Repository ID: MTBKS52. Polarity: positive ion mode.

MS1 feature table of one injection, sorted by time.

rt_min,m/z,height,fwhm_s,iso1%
3.99,130.971,5.2e1,10,-
3.99,128.958,4.1e1,9,-
3.99,169.983,1.1e1,4,-
4.00,145.933,1.2e1,4,-
4.00,100.513,9.1e0,3,-
4.01,632.603,1.2e1,3,-
4.02,171.995,1.2e1,4,-
4.03,127.080,1.7e1,2,-
4.03,156.980,7.3e0,4,-
4.03,652.770,5.5e1,3,-
4.03,111.025,3.1e1,22,-
4.05,330.537,3.7e1,2,-
4.06,1151.203,4.4e1,3,56
4.07,603.078,2.8e1,2,-
4.08,727.161,5.7e1,4,-
4.09,293.058,2.7e1,3,-
4.09,478.547,2.3e1,4,-
4.09,582.120,1.1e1,4,-
4.10,434.990,1.4e1,3,-
4.11,612.120,2.8e1,4,-
4.11,102.020,1.7e1,5,-
4.13,595.125,2.1e1,4,-
4.14,128.954,2.7e1,6,-
4.14,159.963,8.1e0,4,-
4.14,100.513,8.3e0,5,-
4.15,619.039,4.5e1,5,-
4.15,581.105,1.8e1,4,-
4.15,111.993,1.0e1,4,-
4.16,618.028,6.1e1,4,-
4.16,592.073,5.4e1,2,43
4.16,128.958,3.6e1,6,-
4.16,310.028,2.6e1,4,-
4.16,603.063,2.3e1,3,-
4.17,1182.119,4.3e1,3,-
4.17,620.031,1.4e1,5,-
4.17,618.534,1.4e1,3,-
4.17,594.091,1.3e1,7,-
4.18,551.115,2.6e1,3,-
4.19,181.049,4.3e1,4,-
4.19,112.022,1.3e1,9,-
